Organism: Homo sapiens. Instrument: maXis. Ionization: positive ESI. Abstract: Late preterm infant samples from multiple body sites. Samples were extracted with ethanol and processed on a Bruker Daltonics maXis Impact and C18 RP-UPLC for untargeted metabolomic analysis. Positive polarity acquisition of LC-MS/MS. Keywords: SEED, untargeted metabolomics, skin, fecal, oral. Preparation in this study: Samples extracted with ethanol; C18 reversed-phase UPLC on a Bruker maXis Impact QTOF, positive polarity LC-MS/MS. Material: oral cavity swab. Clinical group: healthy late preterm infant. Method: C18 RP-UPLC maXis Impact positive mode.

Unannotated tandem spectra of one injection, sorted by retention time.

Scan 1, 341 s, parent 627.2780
125.0984 ... 59
209.0815 ... 79
227.1318 ... 182
263.0843 ... 61
337.1088 ... 77
351.2203 ... 70
407.0685 ... 67
436.2049 ... 134
437.2160 ... 95
438.2195 ... 80
439.1708 ... 91
453.1861 ... 70
457.1735 ... 63
623.3104 ... 64
624.0431 ... 462
624.3171 ... 999
625.2664 ... 102
625.3259 ... 387

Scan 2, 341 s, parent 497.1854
125.0986 ... 11
129.0535 ... 15
133.1039 ... 8
149.0623 ... 12
155.1097 ... 8
233.0823 ... 341
234.0848 ... 53
261.1143 ... 30
262.1189 ... 7
277.0726 ... 26
285.0715 ... 11
305.1064 ... 12
375.1476 ... 10
381.1004 ... 336
382.1035 ... 82
383.1065 ... 15
495.2986 ... 8
497.1861 ... 999

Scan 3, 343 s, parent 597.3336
97.1032 ... 11
123.0829 ... 14
125.0975 ... 17
183.1047 ... 18
189.1170 ... 26
211.0986 ... 51
227.1306 ... 52
283.1583 ... 11
387.2433 ... 31
397.2293 ... 12
407.0650 ... 16
409.2263 ... 150
410.2289 ... 40
437.2221 ... 85
438.2212 ... 12
594.3423 ... 14
595.3535 ... 96
597.3339 ... 999

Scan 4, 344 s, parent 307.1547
97.1034 ... 69
125.0999 ... 95
149.0149 ... 65
149.0614 ... 69
171.0354 ... 191
183.0368 ... 96
189.0466 ... 248
201.0468 ... 106
207.0571 ... 70
209.0518 ... 137
215.0592 ... 69
217.0759 ... 72
227.0624 ... 461
235.0861 ... 97
245.0738 ... 999
246.0800 ... 95
263.0841 ... 521
305.1684 ... 67

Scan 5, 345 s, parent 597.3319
125.0980 ... 37
153.0913 ... 19
171.1038 ... 20
183.1011 ... 33
189.1159 ... 39
211.0982 ... 91
227.1326 ... 80
337.1132 ... 22
387.2445 ... 27
388.2433 ... 21
407.0581 ... 25
409.2255 ... 224
410.2276 ... 59
437.2183 ... 101
438.2242 ... 24
594.3417 ... 26
595.3530 ... 189
597.3340 ... 999

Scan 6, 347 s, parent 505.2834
133.1051 ... 47
137.0986 ... 53
149.0609 ... 71
153.0942 ... 46
227.0650 ... 44
261.1119 ... 76
265.1482 ... 78
277.1478 ... 51
317.1755 ... 999
318.1793 ... 173
319.1857 ... 61
391.0873 ... 45
502.3379 ... 74
503.2226 ... 49
503.2765 ... 270
503.3075 ... 353
503.3594 ... 911
505.2856 ... 507

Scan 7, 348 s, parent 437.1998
105.0362 ... 9
107.0886 ... 6
119.0880 ... 45
120.0892 ... 11
135.0831 ... 24
153.0345 ... 9
156.0476 ... 8
161.0998 ... 9
169.0538 ... 9
175.0429 ... 6
233.0774 ... 8
263.0851 ... 7
303.1212 ... 25
353.2038 ... 7
369.2028 ... 7
434.2651 ... 9
435.2769 ... 105
437.1997 ... 999

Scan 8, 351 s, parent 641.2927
155.0350 ... 55
227.1317 ... 735
228.1339 ... 98
245.0705 ... 96
263.0846 ... 259
301.0992 ... 120
324.1489 ... 105
335.2231 ... 74
337.1094 ... 190
337.2378 ... 72
338.1131 ... 73
415.1684 ... 170
453.1866 ... 908
454.1896 ... 218
471.1953 ... 444
472.1978 ... 138
639.3506 ... 92
641.2911 ... 999

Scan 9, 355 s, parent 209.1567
84.9609 ... 54
91.0555 ... 40
95.0504 ... 121
105.0357 ... 999
109.0644 ... 42
121.1050 ... 52
133.1036 ... 75
135.0836 ... 46
139.1133 ... 44
149.0618 ... 419
171.0397 ... 42
179.1091 ... 348
194.1328 ... 286
195.1357 ... 92
197.0180 ... 38
209.1564 ... 819

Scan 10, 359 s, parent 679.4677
245.0484 ... 54
335.2244 ... 113
337.1085 ... 529
337.2417 ... 26
338.1138 ... 151
349.1497 ... 36
363.2191 ... 26
365.1405 ... 999
365.1985 ... 119
365.2344 ... 108
366.1444 ... 214
366.2047 ... 32
366.2379 ... 31
367.1594 ... 74
367.2138 ... 250
368.2228 ... 41
677.4213 ... 41
679.4683 ... 560

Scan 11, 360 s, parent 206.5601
77.0406 ... 155
83.0537 ... 54
95.0495 ... 228
105.0359 ... 999
106.0432 ... 91
117.0038 ... 45
150.9854 ... 246
160.9930 ... 248
168.9971 ... 116
170.0045 ... 46
179.0050 ... 407
180.0078 ... 62
194.9745 ... 43
197.0150 ... 663
198.0195 ... 92

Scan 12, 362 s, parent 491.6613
105.0350 ... 406
106.0387 ... 33
149.0617 ... 612
150.0651 ... 65
179.0037 ... 42
197.0146 ... 65
215.0255 ... 104
267.0570 ... 71
273.0804 ... 27
285.0678 ... 83
334.1005 ... 999
335.1031 ... 118
345.0688 ... 33
371.0842 ... 127
372.0877 ... 27
389.0955 ... 96
475.1118 ... 300
476.1153 ... 82

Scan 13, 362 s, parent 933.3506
451.0424 ... 17
469.0526 ... 82
470.0556 ... 16
619.2318 ... 999
620.2346 ... 352
621.2331 ... 106
622.2347 ... 22
623.2267 ... 15
637.2421 ... 104
638.2452 ... 36
639.2424 ... 11

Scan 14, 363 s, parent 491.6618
105.0351 ... 445
106.0380 ... 34
149.0616 ... 676
150.0650 ... 72
179.0040 ... 44
197.0149 ... 74
215.0255 ... 116
267.0570 ... 68
273.0801 ... 28
285.0678 ... 104
334.1006 ... 999
335.1035 ... 113
345.0692 ... 36
371.0845 ... 131
372.0874 ... 25
389.0955 ... 101
475.1119 ... 305
476.1152 ... 89

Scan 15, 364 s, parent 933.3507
451.0435 ... 16
469.0528 ... 80
470.0560 ... 17
619.2319 ... 999
620.2349 ... 337
621.2336 ... 102
622.2333 ... 26
623.2277 ... 15
637.2422 ... 99
638.2462 ... 36
639.2479 ... 11

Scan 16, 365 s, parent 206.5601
77.0398 ... 212
95.0510 ... 271
105.0358 ... 999
106.0389 ... 150
150.9863 ... 280
160.9941 ... 168
168.9962 ... 93
179.0033 ... 376
180.0083 ... 53
197.0145 ... 688
198.0143 ... 50
202.0146 ... 49

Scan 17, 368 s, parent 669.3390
149.0619 ... 56
227.1314 ... 44
261.1059 ... 49
337.1093 ... 80
338.1107 ... 46
353.2037 ... 67
355.2203 ... 103
369.2005 ... 53
371.2122 ... 152
373.2301 ... 999
374.2335 ... 212
375.2354 ... 35
389.2272 ... 43
391.2427 ... 283
392.2441 ... 59
667.3122 ... 66
667.3908 ... 41
669.3387 ... 206

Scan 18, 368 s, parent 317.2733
77.0394 ... 12
105.0352 ... 407
106.0386 ... 32
149.0618 ... 999
150.0651 ... 115
151.0670 ... 11

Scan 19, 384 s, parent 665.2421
311.1881 ... 36
331.1858 ... 39
337.1077 ... 927
337.2334 ... 38
338.1113 ... 170
349.2016 ... 43
351.1241 ... 999
351.2158 ... 52
352.1267 ... 224
353.1291 ... 35
353.2024 ... 63
365.1376 ... 39
366.1701 ... 39
367.1617 ... 69
371.2167 ... 99
385.1890 ... 37
662.4002 ... 42
663.4340 ... 261

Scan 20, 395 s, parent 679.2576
163.0754 ... 14
317.1824 ... 12
335.1925 ... 77
336.1993 ... 17
337.1076 ... 999
337.2036 ... 14
337.2366 ... 11
338.1114 ... 208
339.1127 ... 28
353.2035 ... 60
354.2087 ... 12
365.1393 ... 668
366.1420 ... 164
367.1469 ... 23
659.3318 ... 37
660.3302 ... 20
677.3422 ... 39

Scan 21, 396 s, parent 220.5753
77.0393 ... 70
95.0503 ... 190
105.0349 ... 999
106.0419 ... 53
117.0037 ... 43
132.9728 ... 56
148.9904 ... 71
150.9857 ... 522
154.9810 ... 38
160.9929 ... 125
168.9955 ... 169
179.0032 ... 372
197.0130 ... 570
198.0172 ... 83
209.0274 ... 46
212.9869 ... 40
215.0243 ... 896
216.0287 ... 96

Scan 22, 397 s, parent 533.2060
105.0346 ... 999
106.0380 ... 79
160.9935 ... 30
163.0770 ... 751
164.0800 ... 95
179.0033 ... 47
197.0137 ... 93
215.0253 ... 147
341.0706 ... 30
359.0837 ... 48
362.1313 ... 671
363.1334 ... 82
399.1136 ... 109
503.1417 ... 918
504.1455 ... 261
505.1479 ... 59
521.1508 ... 110
522.1556 ... 34

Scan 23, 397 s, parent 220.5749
77.0413 ... 122
95.0503 ... 131
105.0354 ... 999
106.0358 ... 36
130.9818 ... 59
132.9733 ... 68
148.9908 ... 55
150.9865 ... 394
151.9868 ... 58
154.9800 ... 57
160.9930 ... 153
168.9973 ... 242
179.0028 ... 350
197.0147 ... 582
209.0229 ... 37
212.9889 ... 52
215.0249 ... 915
216.0291 ... 59

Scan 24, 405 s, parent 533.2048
105.0346 ... 907
106.0382 ... 76
163.0769 ... 999
164.0803 ... 125
179.0031 ... 48
197.0141 ... 80
215.0242 ... 141
301.1120 ... 303
362.1306 ... 818
363.1343 ... 111
381.1041 ... 129
399.1146 ... 486
400.1179 ... 113
503.1411 ... 815
504.1447 ... 258
505.1458 ... 59
521.1519 ... 284
522.1553 ... 93

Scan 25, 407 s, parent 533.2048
105.0346 ... 892
106.0381 ... 68
149.0614 ... 57
163.0768 ... 999
164.0801 ... 102
179.0031 ... 51
197.0135 ... 83
215.0247 ... 137
301.1121 ... 287
362.1308 ... 678
363.1339 ... 86
381.1044 ... 144
399.1146 ... 521
400.1180 ... 113
503.1414 ... 744
504.1446 ... 234
521.1510 ... 271
522.1560 ... 83

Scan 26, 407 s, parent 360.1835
77.0403 ... 13
95.0506 ... 19
105.0345 ... 999
106.0379 ... 69
160.9934 ... 22
163.0767 ... 979
164.0800 ... 89
179.0033 ... 48
197.0140 ... 87
215.0244 ... 141

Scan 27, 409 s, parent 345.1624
77.0401 ... 11
95.0505 ... 15
105.0346 ... 999
106.0381 ... 87
163.0769 ... 981
164.0802 ... 119
165.0828 ... 11

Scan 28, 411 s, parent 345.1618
77.0401 ... 11
95.0500 ... 15
105.0346 ... 999
106.0380 ... 86
163.0768 ... 898
164.0802 ... 113
165.0823 ... 11

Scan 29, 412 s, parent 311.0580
95.0862 ... 61
105.0349 ... 491
135.1134 ... 45
149.0602 ... 999
149.1005 ... 47
215.0269 ... 61

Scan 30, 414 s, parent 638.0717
89.0620 ... 231
121.0670 ... 89
133.0886 ... 326
144.0800 ... 128
166.0932 ... 137
177.1152 ... 180
247.2095 ... 177
291.2366 ... 95
319.1997 ... 205
337.1120 ... 109
337.2114 ... 999
338.2140 ... 198
355.2224 ... 360
356.2262 ... 112
373.2338 ... 72
407.2114 ... 101
451.2378 ... 96
495.2655 ... 80

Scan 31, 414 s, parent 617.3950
89.0615 ... 619
102.0697 ... 301
121.0676 ... 444
124.0827 ... 160
133.0885 ... 999
144.0791 ... 205
177.1161 ... 460
247.2106 ... 460
291.2362 ... 372
317.2161 ... 614
321.2458 ... 972
393.9798 ... 153
407.2094 ... 228
451.2364 ... 297
477.9969 ... 284
495.2650 ... 189
540.0145 ... 756
558.0255 ... 273

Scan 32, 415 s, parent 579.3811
89.0635 ... 778
121.0697 ... 530
124.0853 ... 165
133.0909 ... 999
144.0831 ... 394
146.1004 ... 147
147.0877 ... 201
165.0975 ... 152
166.0956 ... 285
177.1189 ... 597
221.1474 ... 178
247.2146 ... 619
291.2416 ... 286
363.1897 ... 178
407.2190 ... 377
451.2477 ... 555
495.2742 ... 225
539.3036 ... 146

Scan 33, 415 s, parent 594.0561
87.0486 ... 149
89.0635 ... 735
102.0715 ... 220
121.0694 ... 560
124.0860 ... 210
133.0911 ... 999
144.0830 ... 379
147.0866 ... 274
165.0973 ... 205
166.0962 ... 209
177.1198 ... 562
221.1470 ... 198
247.2146 ... 561
291.2426 ... 241
407.2191 ... 348
451.2469 ... 336
495.2747 ... 265
592.3733 ... 260

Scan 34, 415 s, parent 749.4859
89.0634 ... 88
121.0696 ... 40
124.0856 ... 26
133.0913 ... 175
144.0829 ... 38
155.1051 ... 29
165.0971 ... 27
166.0967 ... 54
177.1192 ... 97
247.2153 ... 93
291.2426 ... 92
407.2190 ... 30
451.2480 ... 32
495.2736 ... 26
746.4684 ... 79
746.9741 ... 82
747.4806 ... 43
749.4771 ... 999

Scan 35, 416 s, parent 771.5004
89.0635 ... 80
121.0704 ... 27
124.0856 ... 29
133.0913 ... 162
144.0824 ... 44
165.0971 ... 30
166.0973 ... 42
177.1192 ... 92
188.1093 ... 29
221.1471 ... 26
247.2146 ... 96
291.2431 ... 88
407.2189 ... 32
451.2486 ... 31
768.4817 ... 80
768.9889 ... 89
769.4938 ... 53
771.4911 ... 999

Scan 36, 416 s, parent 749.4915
89.0637 ... 84
121.0702 ... 34
124.0865 ... 24
133.0918 ... 158
144.0834 ... 46
147.0874 ... 28
165.0983 ... 32
166.0975 ... 34
177.1198 ... 83
188.1124 ... 23
247.2162 ... 92
291.2440 ... 82
407.2205 ... 30
451.2488 ... 33
746.4706 ... 91
746.9752 ... 83
747.4825 ... 48
749.4807 ... 999

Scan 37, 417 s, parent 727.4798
89.0638 ... 429
102.0729 ... 138
121.0701 ... 246
124.0869 ... 197
133.0917 ... 999
144.0834 ... 267
146.1010 ... 138
165.0986 ... 207
166.0986 ... 224
177.1199 ... 506
221.1475 ... 160
247.2162 ... 571
291.2445 ... 451
407.2215 ... 154
451.2496 ... 186
724.4567 ... 569
724.9609 ... 495
725.4637 ... 257

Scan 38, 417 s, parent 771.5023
89.0641 ... 65
121.0699 ... 27
124.0864 ... 22
133.0918 ... 133
144.0835 ... 42
165.0983 ... 26
166.0981 ... 40
177.1199 ... 72
221.1494 ... 21
247.2166 ... 77
291.2446 ... 77
407.2210 ... 32
451.2495 ... 36
495.2773 ... 26
768.4850 ... 89
768.9942 ... 76
769.4952 ... 50
771.4954 ... 999

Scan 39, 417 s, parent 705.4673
89.0639 ... 528
102.0724 ... 162
121.0700 ... 293
124.0865 ... 176
133.0917 ... 999
144.0836 ... 211
165.0984 ... 190
166.0980 ... 180
177.1200 ... 484
247.2164 ... 594
291.2444 ... 438
365.1515 ... 271
407.2208 ... 166
451.2483 ... 195
495.2765 ... 154
702.4440 ... 776
702.9456 ... 613
703.4480 ... 350

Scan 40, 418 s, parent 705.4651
89.0645 ... 69
121.0708 ... 37
124.0871 ... 21
133.0925 ... 112
144.0846 ... 34
147.0878 ... 22
165.0987 ... 20
166.0981 ... 27
177.1212 ... 54
247.2181 ... 73
291.2456 ... 50
365.1528 ... 28
407.2233 ... 24
451.2517 ... 27
702.4474 ... 108
702.9514 ... 79
703.4516 ... 38
705.4566 ... 999

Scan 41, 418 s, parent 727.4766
89.0645 ... 61
121.0706 ... 27
133.0924 ... 118
144.0842 ... 42
147.0877 ... 18
165.0992 ... 21
166.0988 ... 33
177.1207 ... 59
188.1128 ... 24
247.2179 ... 73
291.2455 ... 51
407.2243 ... 30
451.2513 ... 32
495.2778 ... 25
724.4625 ... 105
724.9643 ... 86
725.4692 ... 39
727.4706 ... 999

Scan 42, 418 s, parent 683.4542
89.0644 ... 530
102.0730 ... 149
121.0707 ... 313
124.0868 ... 161
133.0926 ... 964
144.0839 ... 235
147.0876 ... 185
165.0983 ... 206
166.0985 ... 209
177.1210 ... 495
247.2176 ... 649
291.2464 ... 405
407.2242 ... 178
451.2507 ... 215
495.2789 ... 169
680.4330 ... 999
680.9355 ... 747
681.4360 ... 395

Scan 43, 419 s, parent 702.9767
89.0645 ... 571
102.0728 ... 134
121.0708 ... 332
124.0875 ... 172
133.0926 ... 999
144.0838 ... 272
147.0872 ... 180
165.0995 ... 177
166.0981 ... 231
177.1205 ... 451
188.1119 ... 147
221.1486 ... 150
247.2174 ... 710
291.2458 ... 484
365.1539 ... 130
407.2251 ... 196
451.2523 ... 254
495.2776 ... 177

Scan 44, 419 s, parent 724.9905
87.0490 ... 129
89.0645 ... 541
102.0728 ... 131
121.0711 ... 270
124.0875 ... 165
133.0926 ... 999
144.0848 ... 262
147.0874 ... 160
165.1000 ... 209
166.0990 ... 275
177.1208 ... 491
188.1139 ... 133
221.1492 ... 137
247.2179 ... 524
291.2462 ... 491
407.2227 ... 191
451.2499 ... 179
495.2799 ... 133

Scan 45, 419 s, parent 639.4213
89.0644 ... 63
102.0729 ... 19
121.0705 ... 47
133.0926 ... 93
144.0840 ... 22
147.0879 ... 19
165.0992 ... 21
166.0992 ... 20
177.1211 ... 45
247.2177 ... 72
291.2460 ... 37
407.2236 ... 24
451.2531 ... 23
495.2781 ... 17
636.4047 ... 143
636.9069 ... 93
637.4074 ... 49
639.4135 ... 999

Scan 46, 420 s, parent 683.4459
89.0646 ... 59
121.0709 ... 33
133.0924 ... 90
144.0841 ... 30
147.0878 ... 18
165.0991 ... 17
166.0992 ... 27
177.1205 ... 47
188.1120 ... 17
247.2178 ... 59
291.2455 ... 38
407.2231 ... 22
451.2503 ... 23
495.2799 ... 18
680.4318 ... 111
680.9354 ... 84
681.4367 ... 43
683.4421 ... 999

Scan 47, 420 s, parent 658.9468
89.0645 ... 607
102.0721 ... 128
121.0705 ... 348
124.0871 ... 118
133.0925 ... 999
144.0845 ... 255
147.0876 ... 141
149.1031 ... 127
165.0984 ... 209
166.0988 ... 222
177.1208 ... 518
188.1117 ... 134
221.1496 ... 164
247.2173 ... 602
291.2463 ... 426
407.2217 ... 246
451.2518 ... 283
495.2785 ... 179

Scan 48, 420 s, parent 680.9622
89.0642 ... 568
121.0706 ... 383
133.0925 ... 999
144.0843 ... 323
147.0876 ... 204
149.1038 ... 196
165.1003 ... 205
166.0983 ... 307
177.1206 ... 555
188.1120 ... 238
247.2176 ... 675
291.2457 ... 534
337.1223 ... 414
365.1527 ... 950
366.1552 ... 192
407.2226 ... 271
451.2495 ... 211
495.2773 ... 185

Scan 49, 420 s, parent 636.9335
85.1060 ... 163
89.0643 ... 603
102.0735 ... 165
121.0703 ... 363
133.0923 ... 999
144.0842 ... 295
147.0874 ... 216
149.1033 ... 138
165.0984 ... 258
166.0986 ... 290
177.1207 ... 502
188.1122 ... 152
247.2173 ... 686
291.2452 ... 510
407.2231 ... 262
451.2506 ... 263
495.2797 ... 193
634.4553 ... 137

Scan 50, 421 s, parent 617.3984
89.0640 ... 57
121.0696 ... 43
133.0918 ... 80
144.0832 ... 25
147.0872 ... 17
165.0984 ... 16
177.1200 ... 41
247.2160 ... 53
291.2448 ... 31
319.2371 ... 25
407.2206 ... 26
451.2483 ... 24
540.0280 ... 39
558.0395 ... 17
614.3876 ... 148
614.8895 ... 104
615.3891 ... 46
617.3963 ... 999

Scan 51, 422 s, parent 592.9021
85.1057 ... 159
89.0641 ... 706
121.0700 ... 561
133.0916 ... 999
144.0836 ... 277
147.0867 ... 266
149.1024 ... 169
165.0981 ... 229
166.0980 ... 252
177.1200 ... 447
221.1471 ... 149
247.2167 ... 759
291.2439 ... 484
297.2517 ... 178
407.2199 ... 290
451.2485 ... 277
495.2786 ... 199
589.4147 ... 222

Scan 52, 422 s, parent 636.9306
89.0632 ... 505
121.0693 ... 234
133.0918 ... 730
144.0832 ... 150
147.0869 ... 210
149.1029 ... 155
165.0983 ... 158
166.0987 ... 199
177.1198 ... 391
247.2170 ... 427
291.2445 ... 232
337.1185 ... 999
338.1220 ... 462
371.2245 ... 168
407.2228 ... 148
451.2491 ... 156
495.2787 ... 134
633.4441 ... 352

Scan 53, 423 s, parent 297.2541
67.0585 ... 68
79.0578 ... 84
81.0733 ... 306
83.0895 ... 56
93.0740 ... 95
95.0897 ... 372
107.0885 ... 79
109.1061 ... 221
121.1071 ... 99
127.1170 ... 58
135.1220 ... 151
137.1375 ... 53
149.1383 ... 55
153.1327 ... 65
155.1496 ... 247
169.1290 ... 999
170.1326 ... 91
279.2423 ... 71

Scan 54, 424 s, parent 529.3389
89.0640 ... 69
121.0704 ... 66
133.0907 ... 66
147.0869 ... 31
149.1016 ... 18
177.1214 ... 34
233.0882 ... 82
247.2153 ... 67
251.0886 ... 20
291.2426 ... 24
319.2377 ... 23
407.2198 ... 26
451.2440 ... 30
495.2759 ... 20
526.3296 ... 183
526.8294 ... 142
527.3304 ... 76
529.3378 ... 999

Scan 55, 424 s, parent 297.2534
67.0580 ... 54
79.0572 ... 54
81.0733 ... 181
93.0739 ... 114
95.0891 ... 378
107.0902 ... 86
109.1053 ... 185
113.0637 ... 49
121.1056 ... 79
123.1215 ... 55
135.1217 ... 128
151.1549 ... 41
155.1493 ... 74
169.1283 ... 284
169.1662 ... 320
183.1452 ... 999
184.1477 ... 129
251.2464 ... 202

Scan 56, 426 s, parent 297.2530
67.0571 ... 36
79.0579 ... 60
81.0734 ... 130
83.0526 ... 37
83.0889 ... 48
93.0734 ... 109
95.0892 ... 273
107.0894 ... 82
109.1051 ... 173
121.1054 ... 98
123.1218 ... 39
135.1221 ... 98
151.1536 ... 41
153.1331 ... 178
169.1649 ... 275
183.1447 ... 999
184.1484 ... 123
251.2461 ... 158

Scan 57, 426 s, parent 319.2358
105.0375 ... 86
149.0639 ... 134
150.0656 ... 68
153.1352 ... 63
183.1453 ... 54
184.1455 ... 52
203.0673 ... 60
317.2095 ... 73
319.2357 ... 999

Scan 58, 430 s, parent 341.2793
93.0734 ... 48
95.0871 ... 27
105.0377 ... 979
106.0395 ... 62
161.0708 ... 27
163.0817 ... 999
164.0854 ... 82
207.0641 ... 28
227.1172 ... 23
233.0753 ... 30
251.0883 ... 51
277.1085 ... 35
339.2392 ... 72
341.2788 ... 728

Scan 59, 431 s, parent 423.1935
85.1047 ... 13
105.0387 ... 20
153.0009 ... 23
163.0583 ... 20
163.0819 ... 20
180.9943 ... 16
251.0921 ... 15
277.1096 ... 16
301.1525 ... 317
302.1556 ... 75
335.2048 ... 21
353.2120 ... 62
357.2424 ... 15
371.2232 ... 109
372.2310 ... 20
420.2962 ... 222
421.3002 ... 64
423.1938 ... 999

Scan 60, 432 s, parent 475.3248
85.1048 ... 24
89.0630 ... 70
105.0380 ... 17
107.0888 ... 23
133.0899 ... 62
177.1193 ... 36
207.0628 ... 26
241.2231 ... 18
251.0920 ... 23
277.1040 ... 20
371.2281 ... 28
419.2923 ... 17
449.1806 ... 30
450.2951 ... 27
472.3169 ... 333
472.8168 ... 191
473.3632 ... 999
475.3244 ... 895

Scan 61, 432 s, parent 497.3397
85.1074 ... 19
89.0638 ... 72
102.0708 ... 23
133.0909 ... 91
177.1185 ... 61
241.2264 ... 42
251.0914 ... 29
277.1073 ... 27
289.1724 ... 14
333.2000 ... 16
371.2299 ... 17
433.2119 ... 15
494.3306 ... 234
494.5814 ... 56
494.8335 ... 183
495.3321 ... 84
495.5919 ... 25
497.3386 ... 999

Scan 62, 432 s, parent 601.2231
89.0622 ... 20
105.0360 ... 7
133.0908 ... 32
149.0647 ... 7
163.0804 ... 15
177.1192 ... 15
233.0864 ... 218
234.0889 ... 26
261.1201 ... 14
261.2326 ... 7
365.1508 ... 13
381.1068 ... 260
382.1108 ... 50
421.1394 ... 10
479.1828 ... 68
480.1868 ... 19
599.3738 ... 30
601.2240 ... 999

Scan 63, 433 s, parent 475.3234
85.1045 ... 22
89.0630 ... 63
133.0910 ... 65
144.0817 ... 29
177.1165 ... 27
207.0629 ... 16
251.0910 ... 24
277.1050 ... 23
333.2008 ... 23
365.1571 ... 16
449.1833 ... 35
450.2948 ... 26
472.3136 ... 323
472.8145 ... 197
473.3239 ... 115
473.3602 ... 423
473.8135 ... 26
475.3227 ... 999

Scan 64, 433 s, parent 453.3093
80.0564 ... 27
89.0637 ... 122
133.0902 ... 97
177.1174 ... 51
189.0514 ... 26
205.0977 ... 27
207.0618 ... 33
251.0694 ... 37
251.0896 ... 58
277.1073 ... 40
371.2212 ... 51
428.2894 ... 61
428.7915 ... 26
450.3005 ... 622
450.7500 ... 36
450.8021 ... 406
451.3048 ... 139
453.3080 ... 999

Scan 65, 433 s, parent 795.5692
89.0637 ... 5
133.0901 ... 8
792.6201 ... 5
793.5511 ... 13
795.5704 ... 999

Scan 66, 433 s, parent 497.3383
80.0586 ... 15
85.1042 ... 22
89.0638 ... 77
133.0905 ... 76
144.0811 ... 17
177.1180 ... 44
241.2240 ... 20
251.0890 ... 20
277.1095 ... 18
333.1999 ... 29
415.1957 ... 15
433.2067 ... 31
494.3283 ... 212
494.5798 ... 55
494.8286 ... 168
495.3304 ... 91
495.5860 ... 29
497.3359 ... 999

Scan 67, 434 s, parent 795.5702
133.0885 ... 7
177.1184 ... 6
793.5513 ... 11
795.5692 ... 999

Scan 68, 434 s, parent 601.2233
89.0629 ... 35
133.0907 ... 40
177.1177 ... 16
233.0857 ... 191
234.0899 ... 29
261.1186 ... 11
365.1464 ... 20
381.1069 ... 215
382.1092 ... 39
383.1143 ... 7
409.1389 ... 10
421.1366 ... 7
428.2924 ... 8
479.1830 ... 158
480.1859 ... 49
481.1938 ... 9
599.3762 ... 13
601.2238 ... 999

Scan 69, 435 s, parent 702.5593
85.1035 ... 121
89.0632 ... 421
99.1213 ... 51
113.1353 ... 74
117.0950 ... 55
127.1534 ... 54
133.0906 ... 999
134.0937 ... 72
177.1178 ... 542
221.1452 ... 152
265.1735 ... 67
271.2712 ... 51
315.3006 ... 70
365.1469 ... 58
503.3213 ... 96
685.5306 ... 262
686.5336 ... 113
702.5601 ... 517

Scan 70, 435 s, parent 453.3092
89.0626 ... 158
124.0818 ... 26
133.0913 ... 155
161.0692 ... 24
177.1171 ... 76
207.0583 ... 36
233.0756 ... 29
251.0868 ... 102
262.1362 ... 27
277.1046 ... 79
428.2851 ... 62
428.7834 ... 33
450.2519 ... 35
450.2985 ... 736
450.8001 ... 446
451.3010 ... 133
451.8010 ... 56
453.3079 ... 999

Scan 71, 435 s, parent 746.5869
85.1040 ... 116
89.0629 ... 391
99.1198 ... 74
113.1362 ... 80
117.0948 ... 67
127.1507 ... 83
133.0906 ... 999
134.0935 ... 75
175.1023 ... 62
177.1180 ... 464
178.1209 ... 74
221.1460 ... 151
265.1730 ... 72
271.2714 ... 66
315.2997 ... 93
729.5589 ... 199
730.5672 ... 74
746.5867 ... 565

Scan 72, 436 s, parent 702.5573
85.1051 ... 80
89.0628 ... 460
111.1209 ... 75
113.1369 ... 83
117.0947 ... 95
127.1530 ... 71
133.0903 ... 999
134.0944 ... 96
177.1178 ... 583
178.1216 ... 63
221.1461 ... 163
265.1729 ... 73
271.2707 ... 60
315.3013 ... 73
503.3236 ... 79
685.5291 ... 248
686.5334 ... 106
702.5580 ... 444

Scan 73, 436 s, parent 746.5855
85.1044 ... 93
87.0477 ... 73
89.0628 ... 444
99.1196 ... 57
133.0903 ... 999
134.0942 ... 74
175.1026 ... 57
177.1179 ... 599
178.1211 ... 65
183.2170 ... 60
221.1449 ... 162
265.1721 ... 85
271.2731 ... 97
315.2982 ... 94
547.3498 ... 67
729.5612 ... 252
730.5630 ... 99
746.5869 ... 602

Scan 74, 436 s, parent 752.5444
749.5229 ... 14
752.5444 ... 999
